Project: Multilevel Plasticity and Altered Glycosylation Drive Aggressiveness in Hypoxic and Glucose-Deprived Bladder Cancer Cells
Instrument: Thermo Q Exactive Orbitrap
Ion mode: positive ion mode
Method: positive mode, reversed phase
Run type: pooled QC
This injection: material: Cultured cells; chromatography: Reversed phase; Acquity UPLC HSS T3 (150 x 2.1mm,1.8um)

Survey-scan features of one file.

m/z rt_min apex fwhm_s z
114.0845 9.37 1.4e5 45 -
279.1297 9.37 1.2e5 27 -
322.2738 9.37 1.2e5 7 -
174.1140 9.37 1.1e5 47 -
305.2472 9.37 9.8e4 12 -
130.1506 9.37 8.1e4 41 -
287.2366 9.37 7.7e4 5 -
754.5334 9.37 7.1e4 70 -
117.0952 9.37 4.8e4 27 -
354.2845 9.37 4.1e4 18 -
750.5400 9.37 3.9e4 9 -
307.2265 9.40 1.0e5 7 -
514.4827 9.40 8.1e4 186 -
283.2629 9.40 6.4e4 17 -
114.0981 9.42 1.5e5 13 -
174.1400 9.42 1.4e5 19 -
130.1675 9.42 8.6e4 44 -
114.0869 9.42 7.1e4 27 -
177.1023 9.42 7.0e4 89 -
114.1241 9.42 5.3e4 75 -
163.0505 9.42 4.2e4 13 -
136.0314 9.44 3.0e5 19 -
149.0348 9.44 2.1e5 17 -
114.0994 9.44 1.1e5 12 -
279.1367 9.44 8.8e4 15 -
117.1099 9.44 5.1e4 24 -
702.5342 9.44 4.5e4 11 -
495.4752 9.44 4.3e4 16 -
157.0834 9.46 9.9e4 81 -
229.1406 9.46 5.2e4 13 -
79.0257 9.46 4.5e4 27 -
144.9918 9.46 4.0e4 12 -
136.0136 9.49 3.4e5 18 -
172.1155 9.49 2.3e5 9 -
149.0142 9.49 2.1e5 19 -
383.0703 9.49 1.2e5 8 -
174.1162 9.49 1.1e5 9 -
102.1229 9.49 9.5e4 9 -
424.0967 9.49 9.3e4 7 -
550.3866 9.49 7.2e4 8 -
385.0680 9.49 6.1e4 5 -
425.2142 9.51 2.4e5 5 -
329.1592 9.51 1.1e5 5 -
498.4596 9.51 9.0e4 9 -
499.5063 9.51 4.7e4 26 -
658.5083 9.53 7.1e4 41 -
611.1838 9.53 5.3e4 23 -
211.1692 9.53 5.2e4 96 -
174.0663 9.53 4.6e4 16 -
468.4562 9.53 4.6e4 8 -
293.2472 9.55 2.9e5 13 1
600.4672 9.55 1.3e5 7 -
168.1383 9.55 5.4e4 62 -
336.3257 9.57 3.2e5 7 -
584.3937 9.57 2.6e5 5 -
289.2371 9.57 1.9e5 7 -
556.4412 9.57 1.7e5 7 -
570.4568 9.57 1.5e5 43 1
614.4823 9.57 9.7e4 43 -
675.5417 9.57 8.5e4 71 -
161.1073 9.57 6.8e4 147 -
165.1136 9.57 4.5e4 41 -
530.3472 9.60 3.9e5 5 1
133.1012 9.60 3.7e5 7 -
228.2321 9.60 3.4e5 8 -
337.2006 9.60 2.3e5 5 -
149.0960 9.60 1.6e5 8 -
622.3587 9.60 1.1e5 5 -
189.1116 9.60 9.9e4 9 -
86.0971 9.60 4.7e4 12 -
512.4151 9.62 2.1e5 7 -
526.4307 9.62 2.0e5 43 1
790.5717 9.62 6.7e4 76 -
706.5863 9.62 5.4e4 24 -
468.3892 9.64 2.8e5 7 -
798.5382 9.64 5.1e4 36 -
199.1693 9.67 2.5e5 9 -
482.4048 9.67 2.4e5 42 1
111.1172 9.67 1.7e5 9 -
300.2894 9.67 1.4e5 5 -
304.2480 9.67 1.1e5 5 -
287.2213 9.67 1.0e5 9 -
292.2843 9.69 3.6e5 7 -
319.2840 9.69 3.5e5 7 -
380.3368 9.69 3.5e5 7 -
424.3628 9.69 3.3e5 7 1
363.3101 9.69 1.3e5 5 -
195.1378 9.69 4.1e4 12 -
279.2316 9.69 3.6e4 7 -
438.3785 9.71 2.4e5 42 1
297.2399 9.71 2.2e5 9 -
289.2734 9.71 1.1e5 31 -
306.3000 9.71 6.9e4 47 -
500.5193 9.71 4.3e4 16 -
128.1435 9.71 4.2e4 22 -
311.2557 9.71 3.8e4 11 -
394.3526 9.73 2.0e5 30 1
350.3261 9.73 1.7e5 43 -
136.0047 9.73 6.8e4 12 -
136.0381 9.73 6.4e4 9 -
736.5736 9.73 6.1e4 74 -
377.3259 9.73 5.7e4 30 -
807.5700 9.73 5.7e4 66 -
211.1328 9.73 5.5e4 75 -
81.0535 9.73 4.4e4 18 -
197.1536 9.73 4.3e4 28 -
135.0441 9.73 4.3e4 24 -
200.2008 9.73 4.0e4 16 -
725.5562 9.76 5.3e4 49 -
255.2316 9.76 4.3e4 15 -
307.1899 9.78 5.3e4 7 -
352.3054 9.80 7.3e4 5 -
135.1017 9.80 5.2e4 9 -
165.0562 9.80 4.3e4 14 -
485.4906 9.82 4.2e4 18 -
515.3512 9.85 9.0e4 8 -
198.1852 9.85 5.3e4 59 -
571.4608 9.85 4.8e4 8 -
820.6182 9.85 4.2e4 11 -
508.3758 9.87 3.2e5 14 1
407.2788 9.87 2.8e5 7 -
363.1716 9.87 2.7e5 7 -
705.5837 9.87 1.5e5 80 -
834.5977 9.87 1.2e5 88 1
510.3923 9.87 1.1e5 14 -
184.0732 9.87 9.5e4 68 -
285.2420 9.87 6.0e4 28 -
81.3944 9.87 4.4e4 53 -
78.1745 9.87 3.6e4 11 -
748.5755 9.89 5.2e4 53 -
75.1005 9.89 4.5e4 18 -
102.1557 9.91 4.2e4 24 -
190.1222 9.91 3.9e4 10 -
445.1196 9.96 2.9e5 4 -
223.0635 9.96 1.7e5 4 -
371.1010 9.96 1.7e5 4 -
198.1489 9.96 1.2e5 8 -
326.3050 9.96 9.3e4 9 -
180.1382 9.96 5.3e4 15 -
307.2626 9.96 4.8e4 14 -
121.9664 9.96 4.2e4 22 -
746.5670 9.98 3.4e5 94 1
704.5228 9.98 8.4e4 89 -
763.5922 9.98 8.2e4 98 -
84.6204 9.98 4.9e4 39 -
795.6061 9.98 4.4e4 14 -
701.5573 10.00 1.8e5 50 -
783.5692 10.00 1.5e5 98 -
812.6124 10.00 8.8e4 110 -
720.5517 10.00 8.0e4 88 -
229.1992 10.00 7.0e4 55 -
193.1587 10.00 6.0e4 91 -
214.1260 10.00 6.0e4 70 -
708.5422 10.00 5.8e4 47 -
186.1852 10.00 4.5e4 45 -
780.5507 10.03 1.1e5 88 1
157.1047 10.03 5.7e4 70 -
836.6111 10.03 5.6e4 62 -
745.5913 10.03 5.3e4 57 -
301.2371 10.05 1.9e5 16 -
283.2630 10.05 9.2e4 43 -
84.5075 10.05 7.7e4 85 -
750.5405 10.05 4.4e4 45 -
174.1355 10.07 4.7e4 63 -
130.1226 10.09 1.0e5 7 -
415.0423 10.09 7.0e4 12 -
259.1903 10.09 5.6e4 19 -
759.5703 10.12 3.8e5 300 -
216.1594 10.12 1.7e5 7 -
730.5364 10.12 1.4e5 74 1
773.5859 10.12 9.4e4 208 -
774.5967 10.12 9.3e4 86 -
719.5755 10.12 7.5e4 66 -
183.1380 10.12 6.7e4 16 -
770.6014 10.12 6.3e4 62 -
311.2940 10.12 5.9e4 5 -
814.6285 10.12 5.8e4 49 -
716.5565 10.12 5.6e4 68 -
125.0000 10.12 4.7e4 20 -
707.5397 10.14 1.9e5 142 -
84.5090 10.14 1.2e5 90 -
149.0296 10.14 5.3e4 19 -
87.3996 10.14 3.5e4 14 -
768.5855 10.16 1.5e5 208 1
790.6188 10.16 4.3e4 19 -
200.2009 10.16 3.8e4 15 -
271.1877 10.18 2.0e5 77 -
215.1252 10.18 1.5e5 95 -
245.1358 10.18 1.1e5 53 -
229.1407 10.18 6.0e4 55 -
307.2626 10.18 5.3e4 8 -
525.5226 10.18 5.3e4 70 -
538.1623 10.18 4.3e4 12 -
513.5221 10.18 3.7e4 9 -
172.1332 10.21 4.7e4 20 -
199.1305 10.21 4.0e4 9 -
114.0595 10.21 4.0e4 8 -
178.1589 10.23 5.8e4 97 -
796.6175 10.23 4.9e4 47 -
576.5492 10.25 7.9e4 120 -
702.5618 10.25 7.3e4 49 -
193.1431 10.25 4.1e4 15 -
531.2739 10.28 2.6e5 5 -
548.3004 10.28 2.4e5 5 -
548.5186 10.30 1.2e5 158 -
526.5346 10.30 7.3e4 88 -
371.3153 10.30 4.0e4 11 -
540.5349 10.32 1.4e5 22 1
136.0649 10.34 2.4e5 8 -
174.1198 10.34 4.8e4 43 -
519.4746 10.34 4.7e4 13 -
552.5497 10.36 1.1e5 121 -
592.5803 10.36 5.1e4 12 -
750.5404 10.36 4.7e4 9 -
354.2849 10.36 4.4e4 9 -
580.5810 10.36 4.3e4 16 -
333.2996 10.39 1.2e5 9 -
311.2577 10.39 1.2e5 17 -
521.4911 10.39 7.6e4 111 -
578.5649 10.41 7.8e4 169 -
354.3364 10.41 7.4e4 5 -
389.2683 10.41 6.8e4 8 -
206.1175 10.41 5.2e4 8 -
522.5033 10.43 1.9e5 164 -
538.5343 10.43 1.3e5 132 -
566.5651 10.43 8.7e4 133 -
500.5194 10.43 6.5e4 38 -
200.2009 10.43 5.2e4 8 -
756.5501 10.43 5.2e4 36 -
174.1194 10.43 5.1e4 8 -
493.4598 10.43 4.8e4 17 -
424.3627 10.43 4.2e4 8 -
137.0207 10.45 4.0e5 20 -
564.5492 10.45 1.1e5 145 -
546.5030 10.45 9.0e4 191 -
680.4784 10.45 8.2e4 38 -
510.5034 10.48 2.1e5 126 -
136.0353 10.48 1.3e5 40 -
532.4875 10.48 1.2e5 142 -
518.4720 10.48 1.2e5 145 -
562.5336 10.48 9.3e4 162 -
664.4556 10.48 7.8e4 37 -
483.4748 10.48 7.7e4 135 -
599.5616 10.48 5.5e4 12 -
528.4566 10.48 4.4e4 12 -
535.5078 10.48 4.2e4 21 -
94.0657 10.50 3.8e5 796 -
520.4876 10.50 1.6e5 152 -
664.3925 10.50 1.6e5 7 -
170.1732 10.50 1.0e5 219 -
590.5649 10.50 7.5e4 98 -
174.1354 10.50 6.1e4 30 -
644.5417 10.50 4.8e4 8 -
513.5221 10.50 4.7e4 19 -
481.4592 10.50 4.6e4 12 -
168.1383 10.50 4.3e4 21 -
186.1855 10.50 3.8e4 9 -
259.1903 10.52 1.9e5 9 -
241.1795 10.52 8.7e4 8 -
534.4577 10.52 5.3e4 23 -
403.3049 10.54 2.8e5 5 -
506.4720 10.54 1.7e5 188 -
534.5031 10.54 1.4e5 162 -
550.5341 10.54 1.2e5 149 -
523.5068 10.54 8.1e4 123 -
574.5337 10.54 7.4e4 97 -
297.2787 10.54 6.1e4 36 -
558.5027 10.54 5.9e4 91 -
450.4088 10.54 5.3e4 16 -
106.0655 10.57 3.5e5 833 -
193.0875 10.57 2.4e5 337 -
425.2868 10.57 2.2e5 7 -
620.3663 10.57 1.5e5 5 -
536.5186 10.57 1.4e5 167 1
480.4563 10.57 1.1e5 196 -
554.5651 10.57 8.3e4 145 -
216.1746 10.57 8.0e4 207 -
150.0861 10.57 7.4e4 95 -
540.5509 10.57 7.3e4 117 -
206.0996 10.57 7.0e4 83 -
622.5079 10.57 5.0e4 15 -
663.4523 10.59 1.6e5 44 -
136.0331 10.59 1.3e5 12 -
190.1590 10.59 1.1e5 655 -
194.0799 10.59 9.2e4 332 -
336.3255 10.61 2.3e5 7 -
484.4875 10.61 1.7e5 238 -
576.3405 10.61 1.3e5 5 -
470.4718 10.61 1.1e5 212 -
499.5064 10.61 6.4e4 113 -
1017.6744 10.61 4.5e4 13 -
111.0669 10.63 6.6e4 21 -
615.5514 10.63 5.6e4 21 -
284.2944 10.65 2.9e5 5 -
508.4876 10.65 2.0e5 200 -
175.0814 10.65 6.6e4 110 -
200.2008 10.65 6.0e4 28 -
593.5293 10.68 5.4e4 21 -
174.0888 10.70 7.9e4 33 -
597.5460 10.70 5.8e4 11 -
371.3153 10.70 5.3e4 13 -
585.5604 10.70 5.0e4 9 -
468.4563 10.72 8.1e4 123 -
214.1260 10.72 5.3e4 23 -
102.1339 10.72 5.1e4 13 -
98.0718 10.74 3.5e5 349 -
118.1058 10.74 3.1e5 322 -
496.4873 10.74 2.2e5 230 1
482.4718 10.74 1.6e5 254 -
524.5189 10.74 1.6e5 157 -
109.0764 10.74 1.6e5 321 -
512.5191 10.74 1.1e5 161 -
516.4562 10.74 8.5e4 303 -
509.4910 10.74 8.3e4 173 -
622.5070 10.74 8.3e4 5 -
458.4717 10.74 8.2e4 212 -
583.5454 10.74 7.5e4 20 -
507.4756 10.74 7.1e4 81 -
548.5475 10.74 5.1e4 19 -
408.3080 10.76 3.1e5 5 -
175.1481 10.76 2.7e5 7 -
214.1801 10.76 1.9e5 7 -
494.4719 10.76 1.7e5 164 1
170.1539 10.76 1.6e5 8 -
174.1356 10.76 1.1e5 20 -
105.0703 10.76 7.8e4 16 -
150.0430 10.76 7.2e4 11 -
151.1118 10.76 6.7e4 91 -
909.2342 10.76 6.1e4 32 1
117.0688 10.76 5.0e4 8 -
149.9882 10.79 7.6e4 293 -
91.0548 10.79 6.0e4 8 -
514.4823 10.79 5.5e4 13 -
962.7114 10.79 5.4e4 35 -
199.1693 10.79 5.2e4 11 -
498.5033 10.81 1.7e5 176 -
607.4893 10.81 1.5e5 310 -
313.2733 10.81 1.5e5 12 -
306.2424 10.81 9.5e4 352 -
511.5052 10.81 7.8e4 111 -
121.9663 10.81 7.0e4 69 -
486.4096 10.81 6.9e4 297 -
570.4778 10.81 5.7e4 23 -
543.3824 10.83 3.2e5 5 -
700.5708 10.83 1.8e5 12 -
123.0918 10.83 1.8e5 338 -
111.0206 10.83 9.0e4 45 -
573.5608 10.83 7.4e4 33 -
560.5181 10.83 7.3e4 192 -
450.4089 10.83 6.4e4 17 -
330.2998 10.83 6.2e4 7 -
454.4404 10.83 6.1e4 40 -
116.0709 10.83 5.6e4 24 -
413.3190 10.85 1.4e5 5 -
328.3207 10.85 1.1e5 7 -
472.4876 10.85 9.6e4 207 -
90.0919 10.85 5.6e4 47 -
496.4203 10.88 1.5e5 7 -
256.2269 10.88 1.2e5 9 -
540.4456 10.88 1.0e5 5 -
186.2217 10.88 7.3e4 213 -
164.1070 10.88 6.7e4 141 -
89.0603 10.88 6.5e4 31 -
371.1010 10.90 3.5e5 4 -
144.0807 10.90 2.5e5 405 -
452.3943 10.90 1.7e5 7 -
502.4408 10.90 9.3e4 314 -
130.0434 10.90 7.9e4 395 -
148.1120 10.90 6.8e4 131 -
174.1144 10.90 6.7e4 66 -
178.1589 10.90 6.3e4 20 -
549.4284 10.90 5.9e4 12 -
291.2528 10.90 5.3e4 12 -
211.1692 10.92 3.7e5 7 -
163.1480 10.92 3.0e5 7 -
181.1586 10.92 2.7e5 7 -
408.3081 10.92 2.6e5 7 -
175.1481 10.92 2.2e5 8 -
408.3681 10.92 1.6e5 7 -
227.1640 10.92 1.6e5 9 -
364.3418 10.92 1.4e5 5 -
476.4250 10.92 1.3e5 313 -
183.0126 10.92 1.1e5 307 -
131.0858 10.92 9.6e4 5 -
133.1014 10.92 9.3e4 53 -
85.0848 10.92 7.1e4 61 -
121.0651 10.92 6.3e4 44 -
166.0486 10.92 6.2e4 143 -
185.1144 10.92 4.8e4 12 -
424.2815 10.94 1.1e5 7 -
136.0405 10.94 1.1e5 43 -
349.2371 10.96 2.7e5 16 1
213.0231 10.96 7.3e4 141 -
240.1804 10.96 5.5e4 11 -
172.1154 11.01 2.6e5 8 -
184.0051 11.01 1.2e5 310 -
504.4563 11.01 1.1e5 186 -
462.4089 11.01 9.6e4 218 -
526.5341 11.01 6.7e4 11 -
137.1069 11.01 6.5e4 48 -
